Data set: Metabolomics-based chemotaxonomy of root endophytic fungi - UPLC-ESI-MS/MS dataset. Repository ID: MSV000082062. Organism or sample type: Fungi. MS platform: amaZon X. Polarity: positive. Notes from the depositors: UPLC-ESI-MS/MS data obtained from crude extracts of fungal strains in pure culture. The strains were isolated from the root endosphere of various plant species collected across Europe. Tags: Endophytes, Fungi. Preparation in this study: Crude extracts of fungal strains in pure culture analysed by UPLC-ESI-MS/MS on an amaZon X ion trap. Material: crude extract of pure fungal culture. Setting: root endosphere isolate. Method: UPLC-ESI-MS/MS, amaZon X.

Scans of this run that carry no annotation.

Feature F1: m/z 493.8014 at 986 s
239.1112,0.08; 243.2029,0.21; 261.2233,0.45; 262.2378,0.09; 263.1495,0.07; 265.2924,0.14; 269.1138,0.08; 270.2869,0.15; 279.2219,0.41; 327.1357,0.08; 380.2381,0.11; 381.2171,0.53; 382.1568,0.14; 439.1349,0.10; 447.1758,0.11; 447.3798,0.10; 449.2478,0.15; 462.4299,0.10; 474.3997,0.18; 475.4216,1.00; 476.3378,0.31; 477.3203,0.16

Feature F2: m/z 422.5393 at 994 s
133.1692,0.02; 134.1389,0.32; 135.1545,0.04; 148.1322,0.09; 162.1697,0.02; 195.0934,0.10; 296.2023,0.07; 321.0887,0.02; 322.2521,0.09; 323.2149,0.03; 336.2339,1.00; 337.2624,0.45; 338.2460,0.06; 350.2455,0.12; 351.2578,0.06; 377.0671,0.04; 377.2960,0.03

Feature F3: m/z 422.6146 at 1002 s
134.1217,0.13; 148.1118,0.14; 162.1570,0.03; 176.1583,0.02; 195.0802,0.09; 296.2040,0.03; 322.2394,0.13; 323.2092,0.05; 336.2822,1.00; 337.2498,0.32; 338.2534,0.05; 350.2374,0.11; 351.2218,0.10; 364.2940,0.03; 377.2236,0.08; 378.2438,0.03

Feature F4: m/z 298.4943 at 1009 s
113.0531,0.19; 139.0842,0.29; 154.8968,0.21; 171.1153,0.39; 184.1457,0.09; 202.9035,0.58; 212.9579,0.12; 221.1151,0.22; 230.2090,0.23; 238.2074,0.11; 238.9902,0.14; 243.1523,0.54; 251.2945,0.45; 252.7737,0.19; 253.1460,1.00; 254.0839,0.23; 255.3121,0.33; 256.9092,0.16; 268.1780,0.22; 271.2220,0.19; 275.9629,0.29; 280.2404,0.24

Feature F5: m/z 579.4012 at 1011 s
239.1167,0.16; 255.1431,0.10; 297.1782,0.61; 298.1437,0.12; 301.1348,0.07; 327.1664,0.09; 407.1450,0.07; 419.1344,0.07; 422.3366,0.07; 435.2578,0.07; 443.3004,0.06; 447.2567,0.07; 463.2582,0.08; 503.4433,0.06; 535.1236,0.13; 560.2615,0.23; 561.2257,0.11; 562.4583,0.23; 574.3607,0.07; 575.3380,0.67; 576.3913,0.10; 577.4218,1.00

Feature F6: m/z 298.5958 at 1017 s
100.1083,0.21; 123.0762,0.25; 159.0973,0.87; 172.8657,0.30; 178.0531,0.21; 187.0219,0.68; 198.0531,0.92; 200.9907,0.38; 208.2401,0.25; 213.2587,0.38; 225.1468,0.97; 237.0843,0.38; 252.7755,0.69; 253.0681,0.21; 255.0475,1.00; 256.2814,0.57; 257.1495,0.37; 267.0846,0.37; 279.0637,0.41; 280.0531,0.27

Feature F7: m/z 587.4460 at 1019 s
281.3372,0.06; 335.1729,0.32; 361.1905,0.05; 393.2064,0.05; 433.2191,0.05; 458.3926,0.05; 474.2707,0.58; 475.2903,0.23; 486.1654,0.05; 501.2199,0.05; 529.4457,0.05; 530.2953,1.00; 531.3411,0.41; 541.2841,0.05; 543.3819,0.14; 559.3568,0.05; 560.5085,0.05; 569.3309,0.05; 569.9934,0.05; 571.5397,0.09; 578.3266,0.06; 585.3612,0.09

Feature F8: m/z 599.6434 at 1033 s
177.1151,0.05; 265.1203,0.06; 283.0799,0.04; 317.1765,1.00; 318.2025,0.24; 319.1903,0.05; 347.1754,0.05; 371.1672,0.11; 415.1786,0.25; 416.2219,0.07; 427.2931,0.05; 460.2420,0.04; 485.3781,0.06; 515.2949,0.05; 525.4208,0.06; 535.2464,0.04; 553.2853,0.11; 580.4229,0.21; 581.3109,0.16; 581.7585,0.06; 582.3608,0.13; 583.3091,0.13

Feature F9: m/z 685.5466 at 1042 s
355.0241,0.22; 356.0185,0.09; 377.2957,0.06; 429.0200,1.00; 429.9875,0.37; 430.9619,0.20; 515.3075,0.12; 527.2983,0.05; 617.4899,0.12; 627.4791,0.06; 628.5085,0.05; 638.4290,0.05; 639.2077,0.05; 640.2860,0.35; 641.2957,0.20; 651.2826,0.07; 666.5383,0.08; 668.3037,0.11; 679.4515,0.08; 680.6114,0.12; 681.4584,0.11; 683.3701,0.47

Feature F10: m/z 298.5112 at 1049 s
111.1346,0.45; 136.1172,0.42; 149.0141,0.75; 151.0533,0.56; 163.1155,0.51; 183.1153,0.80; 213.0219,0.51; 234.0239,0.41; 239.0531,0.56; 240.2405,0.76; 243.2108,0.93; 245.1473,0.43; 252.0546,0.82; 253.2741,0.87; 256.9076,0.56; 263.2019,0.92; 268.3343,0.90; 274.1159,0.40; 274.7416,1.00; 278.9185,0.43; 281.0443,0.89; 294.7018,0.77

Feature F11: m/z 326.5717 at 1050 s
184.2349,0.05; 186.2118,1.00; 187.2239,0.13; 190.9594,0.02; 205.9230,0.03; 232.9446,0.02; 252.1140,0.02; 265.1523,0.02; 278.0530,0.02; 306.9963,0.02

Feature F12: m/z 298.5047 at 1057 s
198.9019,1.00; 216.9309,0.39; 233.2718,0.41; 250.9028,0.46; 256.0532,0.41; 256.9491,0.59; 265.0218,0.48; 273.2898,0.39; 274.0484,0.69; 279.2094,0.79; 279.9477,0.54; 281.8174,0.84; 292.0667,0.47; 293.7648,0.46

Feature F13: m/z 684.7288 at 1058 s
268.9472,0.05; 284.9720,0.03; 355.0567,0.23; 356.0273,0.07; 357.0187,0.04; 358.9249,0.05; 359.7645,0.03; 374.9261,0.03; 393.4215,0.02; 429.0316,1.00; 430.0171,0.39; 431.0136,0.16; 445.0168,0.02; 666.7084,0.05; 667.6506,0.03; 668.3401,0.02

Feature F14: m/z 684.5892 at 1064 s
268.8729,0.02; 269.0450,0.02; 284.9220,0.03; 325.9313,0.03; 355.0505,0.24; 356.0012,0.07; 357.0287,0.04; 358.9491,0.05; 360.3940,0.02; 360.8894,0.02; 393.3856,0.02; 393.8432,0.02; 429.0406,1.00; 430.0113,0.41; 431.0377,0.21; 639.3402,0.02; 640.3235,0.02; 666.5670,0.08; 667.7031,0.05; 682.4378,0.03

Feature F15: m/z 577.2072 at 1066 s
265.1968,0.08; 291.1270,0.14; 313.3604,0.12; 319.2013,0.14; 529.2561,0.10; 531.2964,0.25; 532.3662,0.08; 534.4779,0.10; 535.2128,0.12; 537.3429,0.07; 554.5831,0.07; 555.0883,0.11; 555.8069,0.11; 556.8081,0.08; 557.3374,0.16; 558.2980,0.09; 558.7111,0.10; 559.2655,0.29; 560.1948,0.27; 560.4718,0.26; 566.4896,0.08; 575.3489,1.00

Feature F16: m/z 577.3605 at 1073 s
265.2119,0.37; 449.3033,0.24; 465.9176,0.38; 509.0474,0.24; 515.2014,0.29; 516.5048,0.30; 517.5491,0.43; 535.6691,0.33; 536.6649,0.23; 537.3141,0.22; 547.9609,0.29; 548.3110,0.27; 553.5321,0.52; 556.6611,0.26; 557.5385,0.26; 558.4686,0.51; 559.2720,1.00; 559.5242,0.42; 560.4165,0.55; 561.3972,0.29; 562.2173,0.30; 575.3110,0.38

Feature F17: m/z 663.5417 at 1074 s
336.2318,0.07; 449.3067,0.04; 495.2230,0.13; 496.2251,0.06; 529.2524,0.04; 549.2018,0.14; 550.3613,0.09; 551.2695,0.65; 552.2135,0.21; 552.4412,0.04; 565.2404,0.03; 607.2921,1.00; 608.2744,0.34; 608.4224,0.04; 622.8602,0.03; 643.4897,0.05; 644.8240,0.04; 645.2429,0.05; 645.7298,0.03; 646.5875,0.04; 652.8078,0.03; 661.5410,0.04

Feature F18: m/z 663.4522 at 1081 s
218.1379,0.07; 336.1851,0.14; 495.1763,0.11; 496.2451,0.06; 543.3999,0.05; 549.2389,0.19; 550.3246,0.10; 551.2487,0.70; 551.6172,0.06; 552.2723,0.32; 607.2786,1.00; 608.2484,0.47; 609.2330,0.05; 644.4595,0.06; 645.0588,0.04; 646.2927,0.05; 647.3396,0.08; 648.3392,0.06; 653.3555,0.06; 654.0019,0.06; 654.6187,0.05; 660.2096,0.04

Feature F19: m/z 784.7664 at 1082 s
497.1859,0.55; 499.2718,0.52; 509.2719,0.55; 511.2800,0.72; 655.4719,0.70; 685.9412,0.56; 708.4294,0.58; 737.4378,0.53; 738.3665,0.55; 742.3405,0.67; 743.0146,0.54; 744.3893,0.61; 754.4940,0.92; 761.8299,0.83; 762.9701,0.78; 764.5426,1.00; 765.2650,0.95; 766.5279,0.68; 766.9097,0.71; 771.4594,0.71; 772.7114,0.78; 774.5534,0.80

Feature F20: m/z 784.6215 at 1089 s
522.5031,0.47; 526.5220,0.38; 594.9484,0.68; 599.5082,0.54; 672.5844,0.58; 682.4596,0.70; 683.3844,1.00; 708.3478,0.48; 724.5311,0.60; 730.3854,0.53; 736.7874,0.54; 737.5451,0.48; 743.5537,0.56; 744.4893,0.37; 745.5521,0.38; 759.8171,0.44; 762.6535,0.41; 764.2523,0.53; 764.4493,0.38; 767.2131,0.53; 768.2037,0.49; 775.0675,0.55

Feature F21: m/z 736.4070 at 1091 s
480.1367,0.75; 496.0847,0.48; 552.7629,0.60; 556.4302,0.82; 636.5283,0.95; 636.7038,0.52; 637.5179,0.54; 638.4517,0.85; 678.3682,0.75; 681.2012,0.46; 686.8658,0.47; 690.4412,1.00; 712.8016,0.61; 713.7948,0.96; 717.1822,0.92; 718.0562,0.57; 718.4250,0.87; 725.1796,0.56; 733.1869,0.50; 733.8492,0.77; 734.4196,0.60; 734.7413,0.58

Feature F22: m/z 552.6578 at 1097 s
359.9338,0.12; 361.8629,1.00; 362.8929,0.14; 455.2228,0.10; 473.1828,0.08; 473.5630,0.06; 489.5834,0.07; 490.1210,0.10; 490.7709,0.12; 491.0245,0.08; 491.2490,0.09; 491.6505,0.15; 492.0880,0.19; 492.5843,0.06; 492.7928,0.06; 493.2560,0.06; 493.6634,0.09; 494.4220,0.07; 521.3080,0.10; 522.8425,0.10; 523.3657,0.15; 523.8153,0.19

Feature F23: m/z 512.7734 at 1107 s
455.2561,0.44; 473.2027,0.54; 474.3375,0.68; 474.8818,0.65; 484.7642,0.92; 485.4988,0.69; 485.8729,0.64; 486.2501,0.62; 487.1007,0.60; 489.8132,0.48; 490.2117,0.53; 490.5194,0.75; 491.2306,1.00; 492.0249,0.80; 492.6566,0.61; 492.9462,0.52; 493.3540,0.48; 493.8275,0.75; 502.9262,0.63; 504.1772,0.44; 504.5429,0.54; 504.9416,0.59

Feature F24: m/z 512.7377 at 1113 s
455.2369,0.76; 471.6603,0.88; 472.2997,0.57; 473.1720,0.61; 484.7131,0.75; 485.3030,0.68; 485.7257,0.52; 486.1149,0.74; 486.4149,0.51; 490.4566,0.49; 491.0725,1.00; 491.4648,0.73; 491.9945,0.72; 492.3246,0.63; 493.2073,0.73; 493.9181,0.55; 494.5175,0.55; 495.7904,0.93; 496.7914,0.76; 502.2249,0.52; 504.0726,0.77; 504.9266,0.69

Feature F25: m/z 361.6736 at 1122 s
116.8968,0.09; 155.9654,0.18; 171.9968,0.33; 182.0545,0.08; 199.9653,0.62; 218.0971,0.09; 261.9228,0.99; 287.0402,0.43; 288.0563,0.30; 289.8231,1.00; 303.9143,0.11; 317.8878,0.23; 333.7962,0.13; 336.2404,0.15; 336.9826,0.26; 338.3823,0.09; 339.1630,0.10; 339.6841,0.09; 342.1562,0.13; 342.3809,0.09; 344.0955,0.12; 359.8683,0.09

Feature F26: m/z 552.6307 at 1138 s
359.8669,0.08; 361.8724,1.00; 362.8940,0.07; 473.3517,0.12; 473.8468,0.08; 475.1152,0.09; 476.7002,0.09; 490.0093,0.07; 491.1751,0.12; 491.5850,0.09; 491.8776,0.18; 492.1739,0.12; 492.3980,0.08; 492.9580,0.07; 493.9401,0.11; 494.3552,0.11; 494.5620,0.08; 495.1769,0.13; 497.0299,0.06; 522.5715,0.06; 522.8971,0.10; 523.6992,0.22

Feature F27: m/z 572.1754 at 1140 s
512.7114,1.00; 513.1676,0.12; 513.6846,0.55; 513.9998,0.07; 516.2331,0.08; 516.7739,0.06; 524.8084,0.09; 525.8680,0.08; 530.0344,0.07; 531.3578,0.06; 531.6348,0.15; 531.8894,0.10; 532.2016,0.12; 532.4424,0.21; 532.8417,0.12; 533.2809,0.07; 533.5307,0.09; 534.9355,0.09; 537.5649,0.06; 551.3215,0.06; 552.7305,0.15; 553.6873,0.09

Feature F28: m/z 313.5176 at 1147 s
109.0798,0.26; 117.0681,0.51; 123.1235,0.26; 145.1151,0.24; 159.1123,0.53; 171.1692,0.90; 173.1758,0.30; 187.1293,0.43; 190.8974,0.37; 202.0530,0.52; 210.0848,0.37; 227.0414,0.38; 228.2534,0.52; 239.1769,0.46; 251.1358,0.40; 253.0289,0.21; 257.0670,0.34; 267.1488,1.00; 268.1415,0.22; 276.9905,0.21; 295.2865,0.57; 302.7094,0.48

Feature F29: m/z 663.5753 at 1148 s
336.3029,0.04; 495.1773,0.21; 495.3223,0.04; 496.1340,0.15; 499.5567,0.05; 551.2581,0.66; 551.8989,0.05; 552.2664,0.33; 552.7637,0.12; 553.2417,0.05; 607.2981,1.00; 607.6086,0.06; 608.0655,0.06; 608.3871,0.36; 608.6366,0.05; 609.2354,0.10; 626.1268,0.04; 633.2099,0.10; 635.9689,0.04; 644.0264,0.06; 647.3655,0.07; 654.1785,0.04

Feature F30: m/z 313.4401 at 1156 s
109.1135,0.41; 123.1244,0.53; 157.1160,0.17; 160.9283,0.21; 187.1642,0.78; 211.0529,0.22; 213.1449,0.38; 218.2721,0.25; 226.1471,0.21; 227.1960,0.22; 228.1519,0.45; 229.2305,0.24; 239.1268,0.23; 243.0842,0.18; 251.1777,0.32; 257.0235,0.25; 257.2644,0.45; 267.2247,1.00; 268.1756,0.52; 284.7406,0.40; 285.2404,0.30; 295.1551,0.76

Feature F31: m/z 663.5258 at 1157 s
495.1644,0.17; 495.2542,0.03; 496.2652,0.08; 497.1786,0.05; 523.4183,0.05; 551.2317,0.71; 552.1600,0.10; 553.3503,0.02; 572.6470,0.03; 599.2537,0.03; 607.2783,1.00; 608.2871,0.29; 609.3281,0.07; 653.7719,0.04

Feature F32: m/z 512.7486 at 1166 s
473.1089,0.46; 473.7986,0.53; 474.0788,0.94; 475.2554,0.64; 484.7383,0.53; 485.2937,0.63; 485.8651,0.68; 487.2943,0.59; 490.8976,1.00; 491.8328,0.67; 492.4013,0.91; 492.7589,0.75; 494.0077,0.64; 494.8904,0.67; 496.0538,0.61; 496.5651,0.94; 497.9136,0.64; 499.2371,0.55; 503.4398,0.88; 503.8640,0.43; 507.2368,0.60; 507.4806,0.44
